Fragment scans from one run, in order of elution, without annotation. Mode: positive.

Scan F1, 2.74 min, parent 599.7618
mz,intensity
136.0778,100
366.1264,50
348.1158,46
357.2476,24
465.1950,17
235.1447,16
129.1046,15
147.1136,13
338.1339,12
362.2014,11
349.1217,9
229.1187,9
597.3372,9
175.0795,9
203.0671,9
234.1446,9
159.0813,9
373.1281,8
479.2577,8
211.1424,8
345.1858,8
215.1413,8

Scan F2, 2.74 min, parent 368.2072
mz,intensity
136.0778,100
84.0861,82
110.0762,65
129.1066,62
120.0831,47
173.1270,43
147.1145,40
266.1221,35
258.1434,34
244.1662,33
186.1256,29
130.0882,28
162.0550,25
183.1478,22
209.1365,22
141.1023,21
201.1206,21
175.1163,20
158.0991,18
112.0898,17
84.0506,17
155.0954,16

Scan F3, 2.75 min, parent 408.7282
mz,intensity
201.1229,100
229.1201,45
182.0828,39
293.1118,39
215.1394,36
175.1179,28
136.0791,24
130.0897,24
147.1147,22
197.1278,19
253.0983,19
120.0850,18
102.0586,18
247.1056,17
110.0715,16
165.0551,15
158.0930,14
84.0489,14
129.1044,13
157.0989,12
213.0844,12
244.1656,12

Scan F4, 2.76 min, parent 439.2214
mz,intensity
215.1387,100
143.1201,71
110.0754,68
136.0792,50
129.1040,31
356.1479,31
227.1034,28
396.1530,27
354.1742,25
267.1087,25
147.1152,24
437.2368,24
424.1471,24
216.1423,23
171.1133,23
352.2007,18
86.1012,18
156.0806,18
175.1218,17
199.1088,16
197.1305,15
239.1110,14

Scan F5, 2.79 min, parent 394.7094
mz,intensity
136.0782,100
147.1142,77
129.1079,41
155.0847,31
283.1782,29
246.1846,23
120.0805,22
162.0554,21
84.0883,20
130.0919,20
218.1457,20
212.1036,19
235.1451,18
243.1338,17
137.0783,16
84.0495,15
115.0918,14
244.1678,14
357.2107,14
187.1106,14
290.1532,14
110.0760,13

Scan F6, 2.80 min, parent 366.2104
mz,intensity
136.0779,100
227.1159,64
124.0885,36
147.1176,27
162.0571,26
129.1041,23
175.1222,21
110.0745,19
130.0907,18
187.1126,17
183.1517,15
272.1714,15
86.1033,13
185.0944,13
356.1529,12
281.1277,12
131.0890,11
208.0648,11
235.1163,10
253.1322,10
137.0835,10
140.0749,10

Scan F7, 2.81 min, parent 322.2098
mz,intensity
151.1255,100
235.1804,46
278.2214,39
322.2091,30
276.2063,19
152.1284,15
280.2039,14
162.0557,14
219.1823,11
177.1378,10
279.2226,7
234.1996,7
236.1836,6
178.1472,5
110.0771,5
150.1163,5
84.0852,4
277.2157,4
236.2102,4
281.2057,4
136.0793,4
260.2088,4

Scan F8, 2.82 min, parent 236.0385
mz,intensity
162.0562,100
202.0198,26
163.0595,25
134.0633,23
220.0289,20
164.0654,16
146.0605,14
110.0758,13
144.0493,10
208.0611,10
208.0286,9
122.0605,9
120.0833,9
200.0038,9
103.0559,8
203.0264,7
136.0789,7
218.0150,7
229.0564,6
228.0146,6
129.1045,6
125.0731,6

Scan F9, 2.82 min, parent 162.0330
mz,intensity
116.0541,100
144.0470,94
89.0438,37
134.0629,18
107.0555,13
145.0498,13
133.0576,12
146.0616,10
143.0388,10
117.0567,9
103.0575,6
135.0636,5
135.0496,5
119.0621,5
91.0594,5
152.0004,4
115.0432,4
108.0613,4
154.0370,4

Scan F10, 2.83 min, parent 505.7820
mz,intensity
427.7401,100
169.0996,43
505.7855,39
283.1404,36
428.2414,36
340.1599,33
275.1721,33
456.2496,31
226.1194,29
258.1446,28
155.0835,28
141.1045,26
147.1156,24
127.0902,24
129.1055,24
394.2075,19
157.0992,19
428.7425,17
208.0594,17
426.2350,16
254.1493,16
456.7529,14

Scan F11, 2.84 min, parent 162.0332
mz,intensity
116.0537,100
144.0474,55
134.0615,38
89.0438,32
133.0542,16
107.0543,12
117.0576,11
90.0530,10
105.0616,9
160.0412,9
148.0411,9
145.0565,7
118.0621,7
106.0723,6
146.0647,5
117.0341,5
143.0383,5
83.0634,5
89.0276,5
147.1046,4
128.0535,4

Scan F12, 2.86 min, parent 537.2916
mz,intensity
242.1501,100
208.0616,72
86.1016,55
129.1067,37
147.1140,36
235.1067,34
225.1243,32
162.0532,27
201.1233,26
187.1071,25
258.1130,24
136.0771,23
173.1338,23
131.1209,22
230.1156,21
440.2490,20
215.1371,19
254.1474,18
190.0517,18
259.1056,18
243.1489,17
212.1005,16

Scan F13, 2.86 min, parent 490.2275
mz,intensity
203.1032,100
231.0997,67
162.0567,44
208.0618,36
229.1158,36
283.1308,33
201.1236,29
136.0802,23
173.1292,22
244.1658,22
129.1049,21
110.0746,21
120.0849,20
185.0905,20
102.0587,19
175.1209,19
260.1948,18
159.0815,18
187.1126,17
488.2968,14
216.1001,14
147.1154,13

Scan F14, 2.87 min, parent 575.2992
mz,intensity
185.1658,100
213.1624,69
244.1638,41
288.1116,27
217.0822,27
573.3606,23
189.0882,20
216.1003,20
573.2801,19
86.1019,19
173.0913,17
186.1645,17
147.1156,14
235.1100,14
234.1457,13
129.1028,13
300.1880,13
214.1648,13
187.1084,13
401.2027,12
227.1780,12
573.3138,12

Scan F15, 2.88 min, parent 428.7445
mz,intensity
145.0998,100
173.0943,78
175.1197,55
183.1508,42
229.1528,42
136.0778,25
171.1141,22
169.1365,18
110.0745,17
229.1211,17
143.1230,17
272.1609,17
304.1597,16
129.1046,16
287.1364,15
86.1035,15
215.1424,14
211.1431,14
84.0869,14
120.0843,13
197.1264,13
199.1075,13

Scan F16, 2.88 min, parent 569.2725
mz,intensity
205.1009,100
215.1395,90
489.2664,88
233.0943,71
215.0855,50
160.0800,41
356.1916,39
231.0979,33
104.0584,29
203.1033,28
490.2732,24
257.1272,24
569.2766,23
328.1962,23
344.1328,20
345.1265,18
392.2134,17
362.1432,14
234.1449,14
367.1940,13
86.1014,12
161.0847,12

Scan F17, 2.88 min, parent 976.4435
mz,intensity
976.4517,100
343.1987,12
458.2338,9
974.5066,9
865.3453,5
471.2231,4
267.1329,4
527.2794,4
621.3110,4
973.5211,4
136.0638,3
229.0962,3
537.1763,3
350.1346,3
116.0738,3
357.1678,3
488.7121,3
510.1381,3
556.2931,3
187.1128,3
634.1349,3
158.1644,3

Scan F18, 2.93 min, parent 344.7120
mz,intensity
186.1246,100
159.1136,78
147.1147,49
130.0910,37
183.1157,36
169.0997,35
127.0902,34
201.1259,34
175.1211,34
141.1068,32
244.1662,31
132.1039,28
187.1065,28
152.0747,27
86.1015,27
129.1062,25
84.0856,24
120.0839,24
136.0775,23
199.1074,23
218.1470,23
183.1479,22

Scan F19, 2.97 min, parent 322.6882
mz,intensity
201.1239,100
158.0944,45
175.1202,41
86.1019,36
215.1137,32
116.0748,27
303.1758,23
229.1188,23
172.1087,17
183.1137,16
286.1510,15
173.0940,15
232.1413,14
110.0742,13
202.1278,12
112.0919,12
157.1361,11
141.1043,10
129.1070,8
115.0893,8
100.0543,8
156.1045,8

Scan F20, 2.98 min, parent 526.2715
mz,intensity
173.1302,100
201.1247,27
487.2840,16
147.1133,13
174.1330,12
270.1468,9
223.1048,8
251.1020,7
129.1082,7
288.1566,5
229.1202,5
116.0726,5
311.1781,5
244.1663,5
319.1941,5
86.1041,5
526.2665,5
120.0837,5
155.0779,5
147.0787,4
212.1059,4
136.0788,4

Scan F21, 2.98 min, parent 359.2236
mz,intensity
183.1141,100
228.1339,69
110.0763,36
120.0839,33
130.0885,31
84.0870,28
86.1012,24
184.1041,23
182.1278,22
201.1215,21
229.1212,20
138.0959,18
105.0686,18
102.0614,18
235.1221,17
136.0807,16
130.0702,16
147.1141,16
242.0779,16
132.0818,16
245.0849,14
188.0661,14

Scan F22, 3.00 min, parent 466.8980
mz,intensity
229.1554,100
201.1252,35
129.1055,35
161.0944,21
189.0896,20
110.0747,19
244.1670,12
147.1155,12
253.0934,11
136.0790,11
155.0839,10
230.1579,10
155.1202,10
226.1510,9
196.0693,9
116.0729,8
86.1019,7
217.0792,6
168.0776,6
187.1088,6
187.0728,6
84.0861,6

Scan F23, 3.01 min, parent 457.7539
mz,intensity
272.1610,100
136.0784,86
215.1381,84
147.1159,73
86.1000,64
243.1327,60
201.1252,57
261.1446,55
185.1668,39
110.0758,35
175.1214,34
197.1283,32
229.1206,31
141.1051,31
187.1454,30
246.1856,30
213.1631,29
204.1317,29
130.0920,28
207.1135,28
439.0957,28
129.1037,28

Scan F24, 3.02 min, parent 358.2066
mz,intensity
201.1251,100
175.1207,46
156.1035,35
197.1299,33
182.1194,30
86.1025,26
214.1551,24
246.1574,22
158.0933,22
183.1151,21
229.1259,19
129.1058,18
141.1049,17
110.0756,16
147.1151,15
120.0845,14
183.1514,14
116.0736,13
242.1500,12
196.1466,12
202.1262,12
101.0761,11

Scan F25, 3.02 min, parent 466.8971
mz,intensity
229.1543,100
129.1061,32
189.0875,16
161.0932,16
110.0748,15
201.1275,13
136.0776,12
147.1166,11
171.0790,11
143.0828,11
230.1602,9
200.1379,9
84.0869,9
116.0735,9
217.0794,8
173.1315,8
253.0873,7
348.1270,7
237.1322,6
199.1067,6
357.2537,6
249.1592,6

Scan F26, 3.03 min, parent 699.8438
mz,intensity
229.1543,100
699.8422,25
697.3389,13
230.1603,9
129.1041,9
182.0776,9
187.1073,8
204.0900,8
348.1302,7
698.2922,7
229.1149,7
357.2520,7
500.2329,7
350.1713,7
498.2132,7
555.3323,6
342.1209,6
116.0679,6
526.2134,6
125.0738,6
173.1288,6
330.1116,6

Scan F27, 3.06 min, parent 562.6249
mz,intensity
173.1295,100
201.1239,63
439.1843,47
185.1654,28
213.1600,23
244.1269,22
440.1856,18
422.1568,16
229.1187,15
215.1005,14
245.0798,12
175.1178,11
316.1511,11
86.0993,10
560.3138,10
136.0754,10
143.1215,10
174.1340,9
147.1139,9
171.1106,9
226.1216,8
202.0810,8

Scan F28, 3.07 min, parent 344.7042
mz,intensity
187.1464,100
244.1640,99
147.1145,50
120.0828,33
215.1392,32
129.1050,31
86.0991,26
187.1075,20
84.0869,20
110.0757,19
169.0975,19
169.1348,18
136.0776,17
226.1542,16
130.0916,16
227.1430,15
116.0748,15
128.1116,14
175.1179,14
245.1682,14
173.1290,13
225.1275,12

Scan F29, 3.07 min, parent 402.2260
mz,intensity
187.1089,100
136.0786,36
175.1211,30
197.1297,27
86.1019,21
159.1143,19
171.1521,18
142.0893,18
201.1238,17
204.1376,17
199.1827,15
199.1448,14
169.0969,14
147.1147,14
215.1408,12
130.0896,12
84.0872,12
143.1203,11
247.1107,11
262.1403,11
157.1339,10
127.0891,10

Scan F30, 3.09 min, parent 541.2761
mz,intensity
187.1452,100
215.1396,30
260.1948,26
147.1157,17
188.1480,14
129.1056,13
172.0730,12
326.1713,10
275.1740,10
286.1151,9
269.0898,8
201.1231,8
243.1073,8
258.1489,7
136.0758,7
375.2212,7
143.1197,6
226.0829,6
86.1016,6
480.1687,6
155.0490,6
199.1096,6

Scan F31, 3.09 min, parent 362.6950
mz,intensity
263.1378,100
120.0847,97
147.1142,33
176.1087,31
187.1442,29
136.0778,29
110.0752,28
248.1638,26
129.1061,22
171.1165,22
130.0891,20
217.1177,19
197.1298,19
84.0829,19
264.1425,17
221.1229,17
201.1218,16
86.1024,15
204.1347,14
155.1190,14
266.1491,14
183.1191,13

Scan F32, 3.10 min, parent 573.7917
mz,intensity
573.7934,100
258.1446,88
129.1056,63
275.1716,63
244.1310,61
147.1143,56
215.1395,53
174.0605,52
201.1252,46
244.0946,40
146.0674,36
136.0814,36
257.1597,35
226.1206,35
572.2915,31
213.0863,29
357.1732,29
374.2348,27
228.1313,25
197.1274,23
185.1656,23
345.1387,23

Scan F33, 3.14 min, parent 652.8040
mz,intensity
652.8032,100
244.1264,62
129.1042,56
147.1139,30
276.1559,28
226.1174,23
355.1595,14
650.2945,14
258.1447,11
389.2421,10
373.1655,9
313.1505,9
147.0805,9
643.8005,8
227.0643,7
650.3530,7
209.0905,7
314.1689,7
243.1349,7
461.2586,7
130.0915,6
337.1434,6

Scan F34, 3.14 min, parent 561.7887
mz,intensity
215.1405,100
510.2653,63
243.1331,62
439.2314,38
201.1224,30
371.1909,23
258.1034,22
86.1022,21
120.0837,20
143.1193,20
511.2738,19
560.2581,19
101.0771,19
240.0972,19
175.1222,18
500.2291,17
216.1451,16
338.1849,16
171.1131,15
173.1294,15
311.1661,14
186.0914,14

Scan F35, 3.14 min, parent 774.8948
mz,intensity
431.1761,100
413.1640,80
360.1409,33
342.1250,31
414.1630,24
772.4161,19
670.3091,18
240.1332,15
432.1808,14
772.3443,14
773.3464,13
472.2806,13
241.0767,12
599.2583,11
361.1472,11
652.7952,10
559.8157,9
671.3239,9
187.1069,9
343.1350,9
306.1453,9
489.2624,9

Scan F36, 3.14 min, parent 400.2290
mz,intensity
183.1504,100
201.1232,79
211.1424,63
147.1141,63
143.1203,63
233.1479,55
171.1113,54
86.1001,46
215.1398,46
185.1633,45
129.1058,43
120.0836,41
110.0737,35
136.0800,34
130.0926,31
146.0629,29
173.1297,28
227.1013,27
260.1944,26
189.1211,25
175.1202,25
116.0749,24

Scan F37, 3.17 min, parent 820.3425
mz,intensity
820.3463,100
705.2838,93
634.2449,57
687.2703,39
276.1332,38
359.1201,37
706.2844,35
519.2203,34
616.2335,32
677.2864,31
430.1534,28
347.1675,28
501.2039,22
120.0844,21
588.2418,18
448.1806,16
412.1437,15
377.1459,14
818.4281,13
660.2552,13
617.2360,12
688.2726,12

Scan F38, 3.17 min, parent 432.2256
mz,intensity
185.1656,100
227.1026,44
199.1082,33
318.1740,32
86.1021,31
129.1047,31
215.1401,28
204.1347,26
301.1534,19
147.1140,18
340.1825,18
120.0838,16
229.1556,16
130.0899,16
187.1427,14
162.0568,13
201.1240,12
146.0628,12
229.1216,12
217.1360,12
197.1315,11
143.1206,11

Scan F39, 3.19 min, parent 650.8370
mz,intensity
185.1289,100
157.1357,70
147.1154,48
240.0966,33
147.0785,28
314.1721,26
513.2703,26
215.1379,25
649.2986,25
375.2181,24
648.3222,21
301.1444,20
488.3055,20
226.1229,19
258.1084,19
311.1371,18
162.0588,18
246.1828,17
627.3180,17
171.1116,16
129.1065,15
130.0528,15

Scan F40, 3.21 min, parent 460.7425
mz,intensity
157.1344,100
86.1013,89
136.0786,52
201.1252,50
211.1432,49
147.1159,45
120.0832,42
130.0885,40
175.1135,40
173.1297,38
344.1181,37
185.1642,37
129.1048,35
215.1389,35
203.1202,31
187.1433,30
229.1207,30
230.0780,29
213.1582,27
110.0773,27
171.1160,25
185.1341,25

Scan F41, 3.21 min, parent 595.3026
mz,intensity
143.1197,100
171.1139,54
231.1096,34
229.1201,33
249.1137,33
330.1765,32
201.1237,26
534.2517,23
348.1793,18
147.1163,16
477.2380,15
187.0733,15
373.1647,14
258.1407,13
593.3423,13
215.1379,12
232.1142,12
213.0853,12
449.2279,12
430.1955,11
187.1101,11
186.0889,11

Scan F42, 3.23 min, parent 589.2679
mz,intensity
157.1360,100
185.1290,78
86.1020,23
185.1658,21
586.3256,18
129.1044,13
243.1328,12
213.1601,11
201.0863,11
201.1242,10
187.1095,10
186.1316,9
284.1956,9
228.1331,9
183.1146,8
136.0786,8
173.0933,8
158.1376,8
587.3207,8
229.1173,7
272.1254,7
215.1397,7

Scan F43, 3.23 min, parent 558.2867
mz,intensity
229.1188,100
201.1217,52
215.1391,24
86.1027,21
242.1491,20
517.2731,19
342.2026,19
129.1055,19
136.0790,17
558.2808,15
175.1209,15
202.1313,15
230.1173,13
219.0815,12
130.0912,12
201.0862,12
225.1244,11
102.0606,11
187.1467,11
404.1933,11
265.1187,10
326.1750,10

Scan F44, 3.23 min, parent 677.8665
mz,intensity
157.1360,100
231.0959,98
185.1302,88
348.1759,80
546.2385,77
676.3378,60
186.0882,58
302.1396,54
228.1340,47
259.1748,46
675.3307,44
370.2109,44
288.1203,43
677.8722,42
201.1239,41
300.1280,39
242.1470,38
484.2548,38
299.1664,36
330.1636,36
431.2080,35
147.1161,34

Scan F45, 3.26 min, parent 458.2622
mz,intensity
458.2615,100
169.1363,73
197.1282,61
206.1182,55
201.1241,51
243.1334,48
120.0846,42
136.0787,39
222.1098,30
229.1202,28
215.1378,27
129.1061,26
200.1390,22
147.1151,20
326.1728,17
173.1304,17
130.0894,17
187.1465,17
229.1494,16
228.1335,14
175.1184,14
86.1017,14

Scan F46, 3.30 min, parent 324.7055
mz,intensity
120.0844,100
204.1343,82
86.1016,49
129.1056,32
130.0897,28
147.1152,26
275.1705,22
186.1245,22
191.1187,21
84.0851,18
199.1791,13
219.1129,12
233.1659,11
121.0865,10
187.1101,9
261.1599,7
110.0737,7
205.1363,5
276.1747,5
169.0968,4

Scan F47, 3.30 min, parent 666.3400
mz,intensity
256.1660,100
385.2053,67
243.1346,54
605.2891,44
666.3454,39
185.1301,36
143.0841,34
284.1942,32
215.1400,26
314.1704,25
476.2450,25
543.2728,24
157.1354,21
86.1017,20
257.1685,20
638.3515,19
246.1591,18
228.1702,17
663.3300,17
171.1127,17
201.1232,16
357.2068,16

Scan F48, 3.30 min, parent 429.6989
mz,intensity
150.0613,100
422.2164,61
266.1233,56
207.0790,52
110.0756,51
323.1440,41
212.1022,41
120.0854,41
155.0935,39
133.0351,39
159.0794,38
147.1139,33
104.0555,33
186.0868,30
394.2182,28
230.1132,26
161.0783,26
215.1408,25
86.1017,22
199.1093,22
201.1228,21
129.1058,21

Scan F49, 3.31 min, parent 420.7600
mz,intensity
199.1807,100
284.1238,97
155.0839,50
136.0806,49
147.1153,45
175.1184,41
86.1011,41
218.1509,40
120.0834,32
110.0745,31
300.1554,29
227.1726,27
129.1031,23
130.0912,23
397.2006,22
243.1346,22
187.1085,19
159.0909,18
197.1266,18
331.2365,16
265.1140,16
285.1285,15

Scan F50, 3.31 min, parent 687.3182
mz,intensity
261.1441,100
557.2515,43
685.3448,32
260.1256,30
203.1020,25
148.0630,23
242.1138,20
461.2289,19
215.1425,18
521.7294,18
373.2066,18
228.1275,17
314.1693,17
558.2675,16
622.2931,16
201.1250,15
136.0763,15
219.1521,14
201.0869,14
157.1376,13
344.1724,13
429.2049,13

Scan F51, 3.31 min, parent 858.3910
mz,intensity
858.3945,100
526.2913,35
266.1243,33
422.2108,32
553.2562,25
323.1485,25
625.3693,25
652.3404,23
627.3602,22
856.4637,21
539.2767,20
285.1570,20
230.1134,19
739.3798,19
626.3708,18
147.1173,18
325.1883,17
510.2734,17
213.1244,16
136.0792,15
413.2037,15
212.1011,15

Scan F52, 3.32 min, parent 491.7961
mz,intensity
227.1763,100
199.1803,86
201.1242,31
279.1352,27
173.1297,25
197.1297,23
86.1019,22
175.1184,19
263.1362,19
226.1182,18
355.1601,18
183.1508,16
243.1329,16
229.1190,15
294.1408,15
343.1946,15
136.0808,15
143.1194,14
228.1775,14
147.1160,13
215.1367,13
120.0817,13

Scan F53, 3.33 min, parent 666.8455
mz,intensity
256.1649,100
215.1369,79
243.1334,51
185.1289,50
284.1985,49
143.1207,44
201.1230,40
171.1156,38
385.2108,37
664.3466,33
86.1004,31
199.1839,30
357.2175,28
665.3355,28
605.2778,27
355.2266,27
417.2042,25
218.1508,24
227.1738,23
263.1409,23
129.1065,23
214.1616,22

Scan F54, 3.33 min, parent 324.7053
mz,intensity
164.0715,100
86.1017,14
120.0851,12
204.1319,12
110.0759,10
171.1139,10
275.1704,9
147.1168,9
129.1083,9
162.0553,7
130.0686,6
285.0740,6
163.0616,5
156.0795,5
119.0551,5
107.0526,5
163.0262,5
148.0680,4
143.1212,4

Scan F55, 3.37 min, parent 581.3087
mz,intensity
215.1396,100
563.2839,56
326.1697,32
397.2064,32
243.1337,30
379.1973,20
564.2861,16
197.1290,14
173.0940,14
344.1799,13
308.1597,12
216.1426,11
415.2165,10
286.1755,9
510.2897,8
225.1221,8
145.0993,8
398.2082,6
351.2009,5
327.1709,5
286.1395,4
565.2825,4

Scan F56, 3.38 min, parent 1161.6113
mz,intensity
1161.6212,100
563.2948,4
542.2649,3
451.2228,3
342.1758,3
605.3533,3
621.2844,2
1132.8569,2
481.2021,2
1158.5612,2
192.0658,2
739.3329,2
877.5021,2
543.2756,2
245.1881,2
381.2052,2
759.3290,2
1158.4948,2
330.1251,2
459.2305,2
563.2601,2
633.0551,2

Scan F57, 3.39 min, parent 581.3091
mz,intensity
215.1391,100
563.2829,49
326.1692,29
243.1333,28
397.2054,23
197.1299,17
564.2870,15
379.1959,15
308.1574,13
173.0930,12
415.2164,11
344.1769,9
216.1422,8
225.1232,8
145.1003,8
286.1732,7
398.2090,7
565.2856,5
510.2900,5
201.1238,5
86.1018,4
369.2138,4

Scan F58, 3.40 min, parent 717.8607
mz,intensity
186.0871,100
299.1737,65
568.7869,24
716.3323,15
300.1748,15
396.2186,14
717.8696,14
569.2789,13
187.1034,12
700.3354,12
228.1312,12
227.1061,11
715.4080,11
716.2756,11
226.1147,10
357.2185,10
271.1773,10
450.2210,10
234.1514,10
147.0771,10
229.1442,9
316.1033,9

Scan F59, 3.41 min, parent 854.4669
mz,intensity
668.3701,100
555.2872,88
651.3474,57
669.3736,51
538.2594,31
854.4729,31
640.3790,25
652.3421,18
187.1076,18
556.2875,18
328.1638,15
129.1067,15
427.2277,14
229.1191,14
523.2775,14
670.3730,14
623.3560,14
213.1286,13
228.1347,13
467.2213,13
213.0831,13
540.3110,13

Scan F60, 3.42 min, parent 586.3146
mz,intensity
171.1526,100
136.0785,87
199.1443,75
229.1188,47
314.1696,46
385.2075,36
213.1587,33
201.1247,31
147.1125,29
357.1727,29
215.1397,28
185.1674,26
358.1629,26
229.1579,26
171.1134,25
129.1060,25
204.1360,24
230.1142,24
342.2337,24
257.1298,23
161.0960,22
199.1773,22

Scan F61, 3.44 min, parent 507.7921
mz,intensity
265.1027,100
136.0787,33
242.1520,30
120.0841,18
215.1365,17
197.1285,16
86.1014,15
225.1226,15
131.1225,14
129.1056,14
201.0916,14
147.1173,13
201.1249,13
331.2350,12
260.1960,11
314.1735,10
187.1068,10
266.1049,10
443.2069,10
460.2719,10
214.1518,10
110.0749,9

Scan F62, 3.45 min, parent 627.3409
mz,intensity
243.1344,100
215.1399,43
627.3425,24
399.2245,23
244.1319,22
300.1542,21
136.0794,19
457.2255,17
229.1174,17
86.1036,13
187.1081,13
342.2006,12
201.1176,11
343.2054,10
147.1136,9
625.3037,9
327.1673,9
129.1060,9
625.3655,9
624.0225,8
212.0988,8
217.0864,8

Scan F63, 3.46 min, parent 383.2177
mz,intensity
120.0846,100
104.0575,47
147.1155,46
130.0898,32
214.1565,32
149.0770,26
246.1802,23
260.1046,23
129.1064,21
219.1497,21
242.1488,19
196.1460,17
197.1279,17
261.1601,15
110.0760,13
233.1637,13
86.1017,11
224.1413,11
84.0874,11
243.0780,10
136.0789,9
106.0552,9

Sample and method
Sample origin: Mus musculus
Mass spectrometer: maXis 4G
Sample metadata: treatment: PLT bile acid gavage; material: caecum; extract: methanol-water (7:3)
Project: Bile acids gavage experiment
